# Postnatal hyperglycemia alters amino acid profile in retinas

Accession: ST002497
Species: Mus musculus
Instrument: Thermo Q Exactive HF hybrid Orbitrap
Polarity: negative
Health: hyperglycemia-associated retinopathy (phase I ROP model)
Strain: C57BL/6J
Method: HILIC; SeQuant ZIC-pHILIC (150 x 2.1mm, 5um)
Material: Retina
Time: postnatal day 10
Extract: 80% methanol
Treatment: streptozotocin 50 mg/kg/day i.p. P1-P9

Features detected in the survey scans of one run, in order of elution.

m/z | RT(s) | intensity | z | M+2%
119.0350 | 93 | 2.4e4 | - | -
204.9124 | 95 | 3.0e4 | - | -
320.8951 | 95 | 2.9e4 | - | -
272.0183 | 95 | 2.9e4 | - | -
232.9240 | 95 | 2.0e4 | - | -
154.9462 | 96 | 2.6e4 | - | -
82.0286 | 97 | 1.1e5 | - | -
106.0597 | 97 | 9.2e4 | - | -
67.0289 | 97 | 2.5e4 | - | -
126.0660 | 97 | 2.4e4 | - | -
173.0570 | 97 | 2.1e4 | - | -
158.0348 | 97 | 1.9e4 | - | -
217.0722 | 97 | 1.8e4 | - | -
106.0196 | 99 | 8.1e4 | - | -
187.0727 | 99 | 5.1e4 | - | -
218.1040 | 99 | 4.5e4 | - | -
123.0664 | 99 | 4.3e4 | - | -
94.0399 | 99 | 3.8e4 | - | -
179.0564 | 99 | 3.4e4 | - | -
151.0695 | 99 | 2.8e4 | - | -
149.0821 | 99 | 2.7e4 | - | -
90.0086 | 104 | 1.5e5 | - | -
106.0201 | 106 | 1.0e5 | - | -
183.0666 | 106 | 6.9e4 | - | -
196.0619 | 106 | 5.2e4 | - | -
155.0352 | 106 | 4.2e4 | - | -
107.0151 | 106 | 3.6e4 | - | -
119.0351 | 106 | 3.6e4 | - | -
185.0571 | 106 | 1.8e4 | - | -
172.0505 | 106 | 1.8e4 | - | -
121.0283 | 111 | 3.4e4 | - | -
122.9663 | 112 | 1.1e5 | - | -
107.0553 | 112 | 3.5e4 | - | -
198.9534 | 114 | 3.7e4 | - | -
228.9312 | 115 | 1.6e5 | - | -
294.9032 | 115 | 6.2e4 | - | -
184.9670 | 115 | 6.2e4 | - | -
298.9131 | 115 | 3.3e4 | - | -
206.9492 | 115 | 2.5e4 | - | -
268.9240 | 115 | 2.4e4 | - | -
173.9564 | 115 | 2.2e4 | - | -
105.9348 | 116 | 7.4e4 | - | -
206.0460 | 116 | 3.9e4 | - | -
250.0361 | 116 | 3.0e4 | - | -
400.8677 | 116 | 2.2e4 | - | -
258.9206 | 116 | 2.1e4 | - | -
276.9312 | 116 | 2.1e4 | - | -
145.9824 | 116 | 1.9e4 | - | -
312.0108 | 118 | 2.4e4 | - | -
89.0134 | 120 | 3.3e4 | - | -
119.0350 | 120 | 2.9e4 | - | -
249.0889 | 120 | 1.8e4 | - | -
179.0565 | 122 | 2.6e4 | - | -
156.9420 | 124 | 2.0e4 | - | -
166.9563 | 126 | 9.7e4 | - | -
90.9702 | 130 | 3.1e4 | - | -
134.9719 | 130 | 2.7e4 | - | -
235.9529 | 130 | 1.7e4 | - | -
119.0350 | 134 | 3.8e4 | - | -
213.0886 | 135 | 1.6e5 | 1 | -
144.0555 | 135 | 1.5e5 | - | -
146.0712 | 135 | 1.5e5 | 1 | 12
82.0286 | 135 | 1.5e5 | - | -
202.0725 | 135 | 1.4e5 | 1 | -
161.0458 | 135 | 1.3e5 | - | -
216.0883 | 135 | 1.3e5 | 1 | -
161.0821 | 135 | 1.2e5 | - | -
158.0461 | 135 | 1.2e5 | - | -
160.0617 | 135 | 1.2e5 | - | -
204.0882 | 135 | 1.2e5 | 1 | -
225.0887 | 135 | 1.2e5 | - | -
162.0774 | 135 | 1.2e5 | - | -
165.0771 | 135 | 1.1e5 | - | -
84.0191 | 135 | 1.1e5 | - | -
187.0616 | 135 | 1.1e5 | - | -
96.0555 | 135 | 1.1e5 | - | -
174.0775 | 135 | 1.1e5 | - | -
135.0664 | 135 | 1.0e5 | - | -
200.0933 | 135 | 1.0e5 | 1 | -
108.0555 | 135 | 1.0e5 | 1 | -
164.0818 | 135 | 9.3e4 | - | -
117.0194 | 135 | 8.7e4 | - | -
173.0459 | 135 | 8.7e4 | - | -
148.0617 | 135 | 8.3e4 | - | -
214.0726 | 135 | 8.1e4 | - | -
228.0884 | 135 | 8.0e4 | - | -
243.0994 | 135 | 7.5e4 | - | -
199.0729 | 135 | 7.5e4 | - | -
201.0774 | 135 | 7.4e4 | - | -
135.0300 | 135 | 7.4e4 | - | -
203.0930 | 135 | 7.3e4 | - | -
151.0614 | 135 | 7.2e4 | - | -
137.0457 | 135 | 6.7e4 | - | -
93.0083 | 135 | 6.6e4 | - | -
188.0932 | 135 | 6.3e4 | - | -
146.0541 | 135 | 6.3e4 | - | -
164.0567 | 135 | 6.2e4 | - | -
167.0564 | 135 | 5.5e4 | - | -
158.0712 | 135 | 5.3e4 | - | -
201.0885 | 135 | 5.1e4 | - | -
